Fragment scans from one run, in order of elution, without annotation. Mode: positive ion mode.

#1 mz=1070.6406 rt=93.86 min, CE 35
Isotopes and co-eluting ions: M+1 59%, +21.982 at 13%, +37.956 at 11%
m/z: 1052.656 1051.925 1042.413 1006.667 988.618 957.600 939.467 877.586 842.524 826.361 808.561 743.463 719.453 701.466 655.456 606.285 596.355 588.232 482.975 475.309
Abundance: 75 3 4 44 10 7 10 3 10 3 7 3 100 9 7 3 8 5 4 4

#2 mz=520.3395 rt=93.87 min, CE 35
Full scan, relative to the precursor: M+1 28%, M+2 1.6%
m/z: 502.502 501.743 184.079
Abundance: 100 6 15

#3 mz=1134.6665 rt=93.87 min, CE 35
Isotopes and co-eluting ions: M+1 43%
m/z: 1116.597 964.663 820.593 793.488 748.620 479.376
Abundance: 6 5 100 48 8 5

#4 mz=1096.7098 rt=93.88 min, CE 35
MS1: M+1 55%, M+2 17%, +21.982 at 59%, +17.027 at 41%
m/z: 1079.127 1038.963 1035.945 1034.456 1033.722 1032.785 1031.807 1022.277 1004.818 966.422 915.548 898.274 889.016 881.412 871.526 863.361 859.481 852.560 851.613 827.546 782.026 749.892 726.518 667.615 611.926 580.779 546.305
Abundance: 24 18 7 25 100 57 28 4 18 9 10 10 6 7 6 12 6 12 11 11 21 6 12 6 5 20 10

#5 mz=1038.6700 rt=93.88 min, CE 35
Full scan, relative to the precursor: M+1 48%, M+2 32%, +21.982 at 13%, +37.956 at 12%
m/z: 1021.813 1020.691 1002.494 939.589 925.661 923.501 909.552 907.700 891.569 879.711 873.614 824.772 796.458 794.585 711.332 701.537 683.494 681.341 667.484 665.270 653.668 582.431 570.375 568.461 489.079 469.374 441.285 356.283
Abundance: 8 76 16 27 14 8 17 24 15 11 6 17 14 17 6 100 48 10 10 9 7 20 39 7 6 30 11 11

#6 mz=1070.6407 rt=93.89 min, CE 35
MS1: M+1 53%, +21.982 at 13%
m/z: 1052.662 1042.735 1034.460 1024.656 1006.641 988.603 957.326 939.573 911.386 905.470 893.344 877.542 875.647 842.584 822.684 808.384 743.441 729.321 719.349 711.596 701.665 655.373 637.702 630.307 588.497 560.371 524.481 475.413
Abundance: 85 3 9 4 55 10 11 21 4 6 3 4 4 6 3 6 4 4 100 4 8 15 5 5 4 4 4 8

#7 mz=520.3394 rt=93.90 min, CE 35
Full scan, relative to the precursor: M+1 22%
m/z: 502.409 184.057
Abundance: 100 15

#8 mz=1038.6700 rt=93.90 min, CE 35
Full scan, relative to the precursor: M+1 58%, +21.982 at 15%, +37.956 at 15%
m/z: 1020.662 1010.814 1002.411 974.484 925.646 921.700 909.715 907.500 824.702 812.336 796.455 794.627 778.600 701.569 700.968 683.385 681.524 679.282 668.611 665.467 582.447 572.496 570.445 569.769 469.467 468.841 457.397 441.193
Abundance: 100 7 12 6 19 10 32 27 8 9 10 11 9 80 7 34 17 8 6 14 31 11 28 6 11 8 10 16

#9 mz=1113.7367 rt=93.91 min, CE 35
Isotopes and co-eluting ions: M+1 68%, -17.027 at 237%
m/z: 1096.098 1095.271 1077.713 1052.050 1045.974 1033.990 968.022 964.402 913.728 804.475 749.562 742.489 729.532 577.400 571.332
Abundance: 25 31 81 42 40 75 43 71 30 100 45 15 11 61 31

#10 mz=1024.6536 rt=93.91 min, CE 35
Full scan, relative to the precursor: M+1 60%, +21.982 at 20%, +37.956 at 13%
m/z: 1006.659 988.662 909.471 893.457 796.592 687.392 673.395 669.581 584.471 554.024 465.351 441.299
Abundance: 100 7 5 11 5 11 26 8 4 4 3 4

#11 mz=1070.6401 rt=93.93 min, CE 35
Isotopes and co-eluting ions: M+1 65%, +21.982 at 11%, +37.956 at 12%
m/z: 1052.461 1042.412 1034.697 1006.549 988.802 957.694 939.458 842.482 826.593 792.451 719.400 701.515 677.379 655.359 596.195 588.415 475.334 465.255 457.162
Abundance: 80 3 6 37 6 15 10 5 5 4 100 13 3 10 4 8 10 3 4

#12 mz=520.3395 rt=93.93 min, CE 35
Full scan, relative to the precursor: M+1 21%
m/z: 502.422 184.100
Abundance: 100 12

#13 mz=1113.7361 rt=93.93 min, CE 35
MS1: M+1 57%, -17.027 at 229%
m/z: 1095.527 1081.822 1077.535 1054.401 1049.574 1047.681 1041.172 1009.938 994.575 993.726 989.889 978.104 973.674 959.678 901.638 869.816 859.516 852.786 818.632 782.752 743.338 685.492 627.603 532.902 518.208 515.934
Abundance: 54 25 100 37 15 22 46 42 23 20 16 14 15 17 21 23 13 28 15 57 29 44 14 12 10 24

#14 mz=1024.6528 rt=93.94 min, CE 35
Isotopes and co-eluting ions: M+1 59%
m/z: 1006.678 988.663 909.629 893.586 875.474 796.495 687.528 679.410 673.425 669.522 665.332
Abundance: 100 9 4 12 5 6 10 3 20 6 3

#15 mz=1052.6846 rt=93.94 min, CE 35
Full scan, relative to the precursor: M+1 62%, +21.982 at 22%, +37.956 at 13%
m/z: 1035.562 1034.793 1025.512 1017.501 940.725 925.026 922.667 904.297 894.698 894.085 892.514 825.654 824.771 809.600 807.351 694.413 693.349 686.415 685.564 676.511 668.539 667.361 595.345 594.352 576.333 554.422 464.273 441.142
Abundance: 100 12 5 12 11 5 21 24 9 6 6 14 6 4 6 5 7 46 52 4 17 14 11 8 6 4 5 5

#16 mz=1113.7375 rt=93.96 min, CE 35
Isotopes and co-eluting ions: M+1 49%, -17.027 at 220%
m/z: 1095.375 1061.959 1050.684 1049.736 1047.873 1011.972 1000.595 974.710 961.805 923.851 915.663 910.658 869.387 707.445 705.812 681.176 656.619 627.361 622.372 611.429
Abundance: 72 28 27 57 100 13 7 13 16 12 30 34 21 19 24 11 7 36 29 53

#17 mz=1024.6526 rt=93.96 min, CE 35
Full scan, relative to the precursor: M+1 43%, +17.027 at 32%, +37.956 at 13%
m/z: 1006.683 996.800 988.587 893.581 865.610 810.404 796.504 687.385 679.424 673.379 669.501 659.471 655.551 637.260 584.137 570.397 554.297
Abundance: 100 5 3 12 3 3 7 11 5 28 4 4 3 4 3 8 3

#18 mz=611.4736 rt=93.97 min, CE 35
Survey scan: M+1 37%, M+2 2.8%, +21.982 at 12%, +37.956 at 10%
m/z: 593.359 440.253 426.312 412.333 398.292
Abundance: 4 100 58 10 5

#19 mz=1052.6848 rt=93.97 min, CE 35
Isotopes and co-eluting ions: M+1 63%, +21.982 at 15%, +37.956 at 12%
m/z: 1035.603 1017.761 940.365 922.660 921.950 894.406 893.184 876.280 825.663 824.560 808.138 712.821 694.518 692.665 690.831 686.461 685.449 613.470 607.120 595.181 594.440 576.233 561.381 442.334 441.423 409.094 395.310 368.222
Abundance: 100 8 20 14 16 6 7 10 10 10 9 6 21 9 5 92 53 12 9 9 10 8 8 10 8 6 6 8

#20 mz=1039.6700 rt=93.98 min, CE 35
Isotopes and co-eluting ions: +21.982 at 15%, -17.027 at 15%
m/z: 1021.663 1020.854 925.804 924.582 910.632 909.579 908.306 892.577 825.576 824.619 797.606 796.502 779.476 702.489 701.475 684.425 683.497 681.361 666.483 583.382 582.290 572.406 571.485 570.352 564.216 469.308 441.376 356.179
Abundance: 100 80 14 30 20 26 18 15 14 18 27 26 13 46 76 27 36 24 17 21 30 15 35 49 13 33 17 22

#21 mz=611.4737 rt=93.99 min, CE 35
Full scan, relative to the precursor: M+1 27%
m/z: 593.618 440.338 426.230 412.225 398.231
Abundance: 4 100 61 9 5

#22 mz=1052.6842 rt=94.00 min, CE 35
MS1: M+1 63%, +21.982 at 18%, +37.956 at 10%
m/z: 1035.592 1034.675 1017.865 1017.083 1007.555 989.636 940.719 922.830 922.212 921.452 894.651 825.677 824.593 809.500 808.196 791.668 694.492 693.328 686.481 685.423 675.553 668.524 595.349 594.466 575.969 499.368 482.325 481.194
Abundance: 100 13 5 4 5 7 10 10 9 8 11 7 3 3 6 4 7 7 67 35 4 5 8 4 6 3 5 9

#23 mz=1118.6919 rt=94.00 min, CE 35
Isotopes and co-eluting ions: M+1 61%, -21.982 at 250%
m/z: 1100.913 805.610 804.531 778.608 777.585 733.674 732.593 463.290 391.244
Abundance: 5 41 100 24 68 5 11 11 3

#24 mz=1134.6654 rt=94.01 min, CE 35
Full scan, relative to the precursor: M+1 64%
m/z: 1116.628 821.493 820.503 794.553 793.542 748.529 479.321
Abundance: 4 40 100 19 44 9 7

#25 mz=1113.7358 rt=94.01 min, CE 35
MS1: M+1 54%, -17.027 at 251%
m/z: 1096.751 1078.872 1055.610 1050.692 1048.852 1036.481 1032.750 1006.771 848.819 832.686 746.595 729.478 704.879 671.778 595.309 584.238 459.040 441.987
Abundance: 100 7 8 66 7 26 16 7 9 8 8 19 16 8 13 10 31 8

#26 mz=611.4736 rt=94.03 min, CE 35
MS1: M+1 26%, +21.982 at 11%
m/z: 593.508 440.348 426.216 412.194 398.316
Abundance: 3 100 67 12 9

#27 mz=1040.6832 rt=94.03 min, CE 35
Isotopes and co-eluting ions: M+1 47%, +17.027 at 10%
m/z: 1022.779 1021.823 927.696 923.629 911.459 910.463 826.686 825.600 811.781 798.420 797.329 796.411 714.583 703.523 702.445 701.561 685.412 684.599 683.694 682.862 667.451 665.325 600.353 584.390 582.365 571.699 554.428 441.976
Abundance: 100 20 16 14 8 9 9 7 12 9 8 10 10 32 19 7 15 7 12 10 12 6 8 8 9 12 7 9

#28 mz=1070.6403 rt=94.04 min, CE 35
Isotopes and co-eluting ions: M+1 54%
m/z: 1053.587 1052.674 1035.685 1026.549 1007.745 1007.143 991.225 989.658 958.454 956.821 940.736 904.644 883.436 793.834 792.511 747.294 737.623 720.519 719.294 701.315 695.116 655.984 631.316 613.312 589.484 588.471 460.415 382.952
Abundance: 100 12 5 4 43 9 4 10 24 4 10 5 3 5 8 3 4 85 34 5 7 6 3 3 5 5 4 4

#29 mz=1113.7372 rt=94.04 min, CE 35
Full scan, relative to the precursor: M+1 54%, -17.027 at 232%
m/z: 1096.779 1095.958 1080.389 1070.642 1052.972 1015.557 983.485 980.786 928.278 912.611 901.473 849.657 812.468 659.789 582.553
Abundance: 47 100 20 22 22 9 19 17 16 46 9 27 24 12 16

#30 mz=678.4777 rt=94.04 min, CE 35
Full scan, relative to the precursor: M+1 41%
m/z: 661.502 660.880 617.390 555.239 397.032 335.329 291.280 265.131
Abundance: 100 28 5 4 6 6 6 7

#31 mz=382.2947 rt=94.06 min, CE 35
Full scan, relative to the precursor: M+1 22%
m/z: 364.309 346.368 336.354 318.335 263.202 245.273 119.940
Abundance: 100 9 18 3 21 17 25

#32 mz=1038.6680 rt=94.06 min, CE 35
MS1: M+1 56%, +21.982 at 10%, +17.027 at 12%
m/z: 1022.672 976.505 923.626 911.701 910.776 909.754 891.743 880.488 798.613 797.887 714.374 703.530 702.504 695.536 685.612 684.311 681.362 678.761 667.542 666.258 623.849 583.594 572.339 570.390 569.367 520.863 458.482 442.479
Abundance: 100 11 26 11 6 9 11 14 11 6 15 9 18 6 18 10 9 8 7 18 8 7 6 8 7 8 6 6

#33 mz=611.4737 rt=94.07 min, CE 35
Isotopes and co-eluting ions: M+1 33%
m/z: 594.688 593.586 575.482 441.237 440.234 427.391 426.284 413.339 412.220 399.365 398.431
Abundance: 5 4 3 50 100 33 87 4 11 5 5

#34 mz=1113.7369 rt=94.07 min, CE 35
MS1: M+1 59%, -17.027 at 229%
m/z: 1097.862 1096.662 1087.019 1055.122 1050.780 1000.663 993.167 978.564 939.493 857.666 845.706 777.559 772.656 748.254 695.109 612.373 598.571 563.032 559.942 463.186 454.509 364.350 342.991
Abundance: 31 100 7 20 31 78 28 25 9 15 22 14 16 15 16 22 20 22 28 32 22 8 8

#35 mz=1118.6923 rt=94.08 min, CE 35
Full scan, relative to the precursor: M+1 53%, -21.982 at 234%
m/z: 1101.806 1100.732 948.545 805.599 804.555 778.669 777.558 733.700 732.528 463.323
Abundance: 6 7 4 47 100 29 68 5 13 17

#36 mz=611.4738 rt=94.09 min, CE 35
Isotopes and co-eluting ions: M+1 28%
m/z: 594.485 593.414 441.268 440.260 427.285 426.226 413.402 412.265 398.254
Abundance: 5 4 50 100 26 63 4 8 7

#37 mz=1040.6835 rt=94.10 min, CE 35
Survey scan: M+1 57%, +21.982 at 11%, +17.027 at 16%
m/z: 1022.690 1021.662 1020.318 1010.723 1004.107 926.428 925.701 923.953 911.005 908.503 865.357 825.639 798.590 797.524 779.532 703.694 702.526 685.491 684.589 683.214 680.361 667.259 665.888 583.477 582.722 552.085 547.470 460.743
Abundance: 84 100 15 15 22 17 36 21 33 17 18 23 47 43 20 36 46 44 24 21 22 27 17 17 44 14 16 20

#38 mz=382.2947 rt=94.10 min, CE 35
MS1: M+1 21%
m/z: 364.304 346.326 336.324 263.130 245.259 179.202 120.011
Abundance: 100 8 17 32 17 3 28

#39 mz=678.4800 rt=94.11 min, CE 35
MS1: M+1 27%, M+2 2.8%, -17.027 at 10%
m/z: 661.411 291.298 265.079
Abundance: 100 5 4

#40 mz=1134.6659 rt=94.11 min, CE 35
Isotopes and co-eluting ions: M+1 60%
m/z: 1117.541 1116.771 964.671 821.484 820.541 794.613 793.547 748.472 479.376
Abundance: 4 6 6 48 100 22 42 4 7

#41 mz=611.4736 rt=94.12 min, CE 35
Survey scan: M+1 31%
m/z: 595.495 594.502 593.644 487.482 454.715 441.361 440.290 427.283 426.271 413.364 412.208 399.403 398.467
Abundance: 4 8 6 3 4 67 100 45 66 8 6 7 6

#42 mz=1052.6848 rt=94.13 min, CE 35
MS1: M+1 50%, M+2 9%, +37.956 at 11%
m/z: 1034.527 1016.770 921.628 919.542 903.591 875.461 838.590 824.731 808.250 790.202 725.537 709.510 693.312 685.420 675.522 667.282 639.438 612.447 594.314 586.500 576.152 572.344 554.619 508.188 481.249 463.121 441.343 367.953
Abundance: 100 12 23 5 13 3 5 11 6 3 5 5 16 77 4 5 8 11 14 4 10 7 11 10 15 4 5 11

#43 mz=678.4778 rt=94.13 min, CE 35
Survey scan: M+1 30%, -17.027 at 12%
m/z: 661.385 573.227 535.323 335.226 291.248
Abundance: 100 3 3 4 7

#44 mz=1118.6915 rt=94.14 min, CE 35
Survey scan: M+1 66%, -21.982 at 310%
m/z: 1100.854 948.593 805.661 804.590 778.611 777.597 733.643 732.619 463.327 391.236
Abundance: 5 4 40 100 20 61 4 9 13 4

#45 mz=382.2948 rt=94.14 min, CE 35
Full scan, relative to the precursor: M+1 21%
m/z: 365.164 364.357 298.343 263.134 245.206 119.993
Abundance: 4 100 7 16 10 42

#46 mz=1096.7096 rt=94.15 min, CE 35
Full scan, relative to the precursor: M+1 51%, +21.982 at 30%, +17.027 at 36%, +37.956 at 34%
m/z: 1078.459 1060.705 1056.553 1052.271 1032.750 1031.781 1030.815 1021.828 965.720 872.172 866.496 850.529 848.402 780.385 779.467 726.722 681.238 484.095 442.531
Abundance: 60 48 14 15 100 88 60 20 29 51 25 17 23 86 53 48 62 18 39

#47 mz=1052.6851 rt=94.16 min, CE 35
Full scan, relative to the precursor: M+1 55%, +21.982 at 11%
m/z: 1034.740 1016.835 982.011 939.396 921.465 902.025 875.733 849.854 824.091 737.017 711.552 692.879 685.490 667.389 612.600 594.395 549.650 481.249 423.270 368.221
Abundance: 75 11 7 8 28 12 23 9 6 6 13 3 100 25 29 26 5 8 7 7

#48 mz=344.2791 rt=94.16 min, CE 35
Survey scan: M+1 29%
m/z: 327.269 326.310 295.116 233.145 210.771 185.089 105.991
Abundance: 28 100 10 3 3 3 68

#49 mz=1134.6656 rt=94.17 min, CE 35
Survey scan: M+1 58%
m/z: 1117.672 1116.703 821.562 820.486 794.555 793.535 749.575 748.467 479.243
Abundance: 4 4 44 100 24 46 4 6 3

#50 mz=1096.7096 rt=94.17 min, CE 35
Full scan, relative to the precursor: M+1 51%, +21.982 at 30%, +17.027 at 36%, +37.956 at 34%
m/z: 1080.788 867.357 743.689 729.640 519.023
Abundance: 100 16 48 33 39

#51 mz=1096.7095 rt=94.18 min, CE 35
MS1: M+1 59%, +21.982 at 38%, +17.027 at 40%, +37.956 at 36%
m/z: 1084.564 1078.912 1078.133 1061.025 1060.399 1037.922 1032.694 1032.004 1030.971 1022.407 979.723 965.816 957.178 880.945 880.314 872.157 807.493 781.560 744.989 742.735 727.586 686.099 666.753 621.324 511.303 506.945 431.278 383.204
Abundance: 5 5 38 10 7 8 100 15 28 7 7 6 5 4 30 7 7 11 5 4 6 8 10 5 6 7 5 20

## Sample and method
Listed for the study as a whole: food metagenome, blank sample
Instrument: LTQ-FT (Thermo Fisher Scientific)
This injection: food: Natto; organism: food metagenome
Study: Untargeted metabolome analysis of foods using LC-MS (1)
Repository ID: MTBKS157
